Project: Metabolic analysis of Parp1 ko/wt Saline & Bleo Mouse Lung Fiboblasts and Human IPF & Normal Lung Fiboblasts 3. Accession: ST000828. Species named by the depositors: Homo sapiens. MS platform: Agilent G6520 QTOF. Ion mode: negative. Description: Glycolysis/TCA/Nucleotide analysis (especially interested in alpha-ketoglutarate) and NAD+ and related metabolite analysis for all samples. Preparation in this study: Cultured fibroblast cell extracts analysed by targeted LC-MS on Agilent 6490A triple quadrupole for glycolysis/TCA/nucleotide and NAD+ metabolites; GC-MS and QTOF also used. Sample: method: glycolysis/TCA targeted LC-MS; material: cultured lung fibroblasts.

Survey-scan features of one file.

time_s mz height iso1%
242 311.167 3.7e4 20
242 277.146 1.8e3 -
243 248.972 9.1e3 -
243 263.132 2.2e3 21
244 261.061 1.9e3 -
245 242.080 2.4e3 -
246 261.058 2.0e3 -
247 275.165 1.9e3 -
248 237.116 6.2e3 -
248 316.116 2.0e3 -
250 215.032 5.1e4 9
250 309.168 2.1e3 -
250 275.168 2.0e3 -
251 297.152 1.2e4 23
251 71.014 1.8e3 -
252 181.070 3.1e3 12
252 359.294 2.9e3 30
253 89.024 5.7e3 -
254 309.278 5.7e3 32
254 357.278 2.6e3 -
255 311.294 4.9e3 -
255 355.273 2.2e3 -
256 331.262 1.9e4 26
256 333.277 3.4e3 -
256 297.276 3.0e3 27
256 279.229 2.9e3 -
257 507.296 1.9e3 50
257 319.251 1.8e3 -
259 365.218 2.7e3 -
260 284.267 4.8e4 -
260 329.247 3.4e4 25
260 310.148 1.6e4 -
260 463.325 3.9e3 -
260 379.249 2.7e3 27
261 307.261 4.5e3 -
262 307.263 4.4e3 26
263 283.263 2.4e5 -
263 327.232 6.1e4 24
263 295.262 2.1e3 -
264 483.294 6.5e3 29
264 306.250 5.4e3 -
264 363.209 3.9e3 -
265 161.045 2.8e3 -
268 303.232 3.0e5 -
268 130.086 1.2e5 8
268 305.245 2.6e4 -
268 365.225 2.3e3 -
269 285.269 6.3e3 -
269 461.309 2.6e3 32
274 885.548 7.5e4 51
274 435.295 2.6e3 -
275 281.248 1.3e5 -
275 304.235 6.4e4 -
275 302.219 7.6e3 -
275 340.210 2.4e3 -
276 869.552 1.2e4 56
276 341.208 3.8e3 -
277 883.533 1.7e4 51
278 269.247 1.3e4 -
278 121.030 4.6e3 16
279 282.251 2.6e4 -
279 267.232 7.5e3 -
280 887.556 1.3e4 25
281 301.216 3.1e4 -
281 270.251 2.7e3 -
283 279.232 3.2e4 22
285 351.219 2.8e3 23
285 271.229 1.9e3 -
288 857.518 6.6e3 50
289 255.232 2.3e5 17
289 297.245 3.3e3 -
289 249.182 2.3e3 -
290 277.216 3.5e3 -
293 254.220 1.1e4 -
294 187.006 2.6e3 -
294 242.219 2.5e3 -
296 253.216 5.8e4 -
296 168.066 6.3e3 -
297 236.095 7.2e3 -
297 249.183 2.4e3 -
298 251.200 3.2e3 23
300 241.216 1.2e4 -
302 157.035 1.9e3 -
306 555.271 1.2e4 37
306 239.198 1.8e3 -
307 243.063 5.2e3 16
307 557.285 4.3e3 28
307 228.204 3.8e3 -
307 319.227 2.7e3 29
310 507.271 3.3e3 -
311 299.257 8.5e3 -
312 227.201 2.1e4 -
312 509.287 9.9e3 32
312 531.271 4.8e3 -
312 88.040 4.5e3 -
313 296.135 1.9e3 -
317 482.174 3.7e3 -
319 225.185 2.4e3 -
321 353.047 4.3e3 -
325 418.110 1.9e4 18
325 483.273 2.0e3 -
326 179.055 5.0e4 -
327 116.071 2.2e4 -
331 180.059 4.0e3 -
332 213.185 3.7e3 -
333 300.261 1.9e3 -
334 248.972 1.1e4 -
335 239.076 1.9e4 11
335 114.055 9.2e3 -
335 199.169 4.4e3 -
337 117.074 1.8e3 -
342 299.201 2.6e3 -
342 249.036 2.3e3 -
356 293.175 4.1e3 -
366 204.085 2.7e3 -
368 147.044 2.8e3 -
373 203.082 1.8e4 -
375 164.071 4.1e4 -
379 165.074 4.6e3 -
383 316.116 6.5e3 -
383 261.057 3.0e3 -
389 242.079 8.2e3 -
391 292.071 6.7e3 -
398 294.069 2.8e3 -
403 214.966 4.7e3 -
408 134.006 3.8e3 -
410 213.963 4.2e4 -
413 148.043 7.3e3 -
413 215.960 4.2e3 -
415 171.137 3.3e3 16
419 130.052 3.5e3 -
421 134.894 3.7e3 -
425 217.011 2.5e3 -
429 285.100 2.8e3 18
433 193.053 2.0e3 -
444 247.040 7.5e3 -
452 157.122 9.8e3 -
453 249.033 3.7e3 14
453 261.057 3.2e3 22
454 983.996 2.9e3 -
456 135.030 8.1e3 -
462 171.011 2.4e3 -
462 217.010 2.0e3 -
463 193.051 2.2e3 18
463 172.957 2.1e3 -
469 249.033 3.0e3 -
476 143.107 5.3e3 10
479 193.053 2.5e3 -
481 129.055 2.3e4 -
481 1151.705 2.8e3 47
481 173.117 2.2e3 -
482 599.318 3.2e4 29
482 165.978 7.1e3 10
483 498.286 2.0e3 37
483 130.083 1.8e3 -
484 359.083 1.8e3 -
485 323.106 1.8e4 20
485 245.129 2.3e3 -
485 585.329 1.9e3 33
486 343.088 1.4e4 20
486 615.229 2.6e3 36
486 137.024 2.4e3 -
487 619.287 8.9e3 36
488 307.111 4.8e4 18
488 329.190 1.4e4 -
489 229.134 3.3e3 -
490 175.042 1.1e4 -
490 207.069 9.0e3 -
491 597.302 5.0e3 33
491 330.192 2.5e3 -
492 583.325 7.5e3 35
492 129.088 3.3e3 -
493 370.106 1.2e4 20
494 61.988 4.2e3 -
495 571.288 2.8e3 -
496 152.002 3.7e3 -
496 270.207 2.4e3 -
496 187.131 1.9e3 -
497 414.211 9.5e3 27
497 333.206 2.7e3 29
498 315.193 2.5e3 -
499 351.216 2.1e4 22
499 387.193 5.8e3 23
499 187.061 2.1e3 -
499 822.558 1.9e3 49
501 115.039 2.4e3 -
501 157.085 2.1e3 -
502 834.527 3.0e4 50
502 838.556 1.7e4 41
503 836.542 3.3e4 46
504 794.531 2.1e3 -
505 796.542 2.1e3 51
506 810.527 3.0e4 46
507 812.541 1.8e4 44
508 165.055 2.6e3 -
509 808.512 4.5e3 53
510 115.075 4.1e3 -
511 383.242 3.3e3 -
511 145.086 2.1e3 -
513 131.071 4.4e3 9
513 171.102 3.2e3 21
514 788.542 1.9e4 43
514 786.527 1.9e4 46
514 784.511 2.9e3 52
515 301.159 2.1e3 -
515 782.498 2.0e3 52
517 281.247 1.9e3 27
518 774.529 2.2e3 50
519 760.512 1.5e4 44
520 758.495 2.4e3 45
520 371.058 2.1e3 27
521 824.544 2.1e3 46
525 242.176 3.7e4 15
525 206.082 3.1e3 -
526 278.152 3.4e3 15
528 996.010 2.3e5 20
528 805.984 1.9e5 17
528 1040.037 4.0e4 29
528 705.990 2.7e4 -
528 727.992 1.6e4 14
528 896.015 1.2e4 24
528 940.000 9.9e3 -
528 827.983 5.7e3 21
528 261.058 4.0e3 -
528 581.957 3.5e3 -
528 691.973 3.1e3 -
528 693.970 1.9e3 -
528 1176.233 1.9e3 39
528 715.971 1.8e3 -
532 192.066 2.4e4 -
533 247.040 6.5e3 18
535 448.305 2.9e3 35
536 267.073 7.3e3 18
541 180.066 4.9e4 -
541 130.087 1.8e3 -
544 181.069 5.5e3 -
544 172.098 3.9e3 -
545 181.965 1.9e3 -
548 176.039 8.5e3 15
549 228.160 3.1e3 -
556 581.955 2.1e3 -
556 288.974 2.0e3 -
561 896.051 2.6e3 -
562 749.078 9.5e3 24
562 121.030 3.8e3 -
562 771.060 2.4e3 30
563 124.007 4.3e5 4
563 249.021 2.7e4 8
563 499.049 2.1e4 16
563 874.092 7.6e3 24
563 624.064 6.8e3 21
563 787.034 2.5e3 28
564 537.005 4.7e3 -
564 190.053 2.6e3 -
564 374.035 2.3e3 -
565 271.003 1.0e4 -
565 286.977 8.2e3 -
565 521.030 4.4e3 -
565 79.957 2.6e3 -
565 999.102 1.9e3 -
572 178.050 2.2e3 -
576 166.017 1.1e4 -
579 308.031 2.1e3 -
580 152.002 1.9e3 -
581 222.043 2.7e3 -
581 214.144 1.9e3 -
582 292.057 2.4e3 -
583 74.024 4.4e3 -
586 118.050 3.1e4 -
586 286.101 1.9e3 -
588 896.016 2.5e3 -
588 196.028 2.0e3 -
591 215.025 2.1e3 -
599 313.112 5.1e3 -
601 329.086 3.9e3 -
601 227.066 2.2e3 -
602 146.064 2.4e4 -
604 109.040 3.1e3 -
605 145.061 3.7e5 -
605 127.050 3.1e4 -
605 128.036 1.1e4 -
606 203.020 7.1e3 -
609 218.994 3.6e3 -
609 147.065 3.5e3 10
612 205.017 2.3e3 -
625 134.894 3.2e3 -
632 263.052 2.2e3 -
633 249.036 6.9e3 14
635 247.040 1.7e4 -
635 328.151 1.8e3 -
636 274.050 2.0e3 -
638 208.933 1.9e3 -
639 261.057 4.5e3 -
640 154.061 3.3e4 10
640 304.096 2.6e3 -
642 959.980 3.1e3 -
643 248.042 2.2e3 -
644 186.112 2.5e3 -
645 202.052 9.8e3 -
645 216.066 4.7e3 -
645 309.081 3.3e3 17
645 220.065 2.1e3 -
645 270.974 2.1e3 -
645 286.935 1.8e3 -
646 221.011 5.8e4 13
646 131.045 1.7e4 6
646 293.032 8.0e3 15
647 298.989 2.5e4 19
647 148.990 5.9e3 9
647 113.033 2.4e3 -
648 214.047 3.6e4 -
650 524.297 1.3e4 33
650 272.005 2.5e3 -
651 187.041 5.4e4 7
651 186.044 1.3e4 -
651 115.021 2.9e3 -
651 89.024 2.2e3 -
651 114.021 2.1e3 -
651 140.010 2.0e3 -
652 1010.025 3.9e4 23
653 171.026 2.6e3 -
653 223.013 2.2e3 -
654 146.981 1.9e3 -
658 137.034 3.1e3 -
659 181.048 3.9e3 14
660 146.051 3.4e3 -
661 190.070 5.7e3 -
661 160.060 4.6e3 -
665 199.071 2.1e3 -
666 189.039 3.5e3 -
669 254.079 6.7e3 11
669 322.077 1.9e3 23
670 218.103 8.6e4 11
670 437.211 2.2e3 -
671 146.079 4.2e3 -
677 185.993 3.6e3 -
678 128.035 1.5e5 6
679 340.106 1.9e3 -
686 204.087 2.5e3 -
688 301.056 2.0e3 23
690 185.021 4.9e3 -
691 146.045 1.6e4 9
692 74.024 1.9e3 -
693 116.034 2.0e3 -
694 192.034 3.1e3 -
697 217.082 6.0e3 -
702 187.072 3.0e4 9
704 173.056 4.9e3 17
711 135.029 6.8e3 -
724 959.993 3.3e3 -
726 217.003 4.2e3 -
729 92.927 2.2e3 -
734 118.969 2.7e3 -
735 173.103 3.2e3 -
742 176.983 3.9e3 -
744 245.042 5.4e3 12
744 246.980 2.3e3 -
744 181.008 2.0e3 -
745 196.053 2.7e3 -
751 142.020 4.3e3 -
751 345.013 1.9e3 -
752 223.019 4.4e3 -
753 195.050 2.5e4 -
757 141.016 7.3e4 -
759 387.023 2.4e3 -
761 305.021 4.6e3 -
763 59.014 1.7e4 -
763 959.994 2.5e3 -
764 116.971 6.9e3 -
765 256.235 2.0e3 -
788 151.026 2.3e3 -
796 273.126 4.8e3 -
802 152.938 2.1e3 -
819 959.991 2.3e3 -
820 256.236 1.9e3 -
826 241.010 2.1e3 -
827 154.944 1.9e3 -
828 145.097 4.5e3 13
828 959.982 1.9e3 -
836 333.058 4.2e3 15
842 249.032 2.1e3 -
843 172.957 3.6e3 -
845 287.051 5.3e3 14
852 134.894 2.4e3 -
852 208.933 2.3e3 -
853 232.924 2.9e3 -
853 286.910 1.8e3 -
860 167.020 2.2e3 -
865 154.011 2.8e3 -
866 247.040 4.5e3 -
866 189.988 2.6e3 -
867 132.029 2.7e4 -
873 301.064 3.9e3 -
876 204.004 1.3e4 -
877 228.047 2.1e3 -
877 184.001 2.1e3 -
878 540.052 1.4e4 19
878 225.986 3.7e3 -
879 315.080 2.9e4 13
879 337.062 8.9e3 14
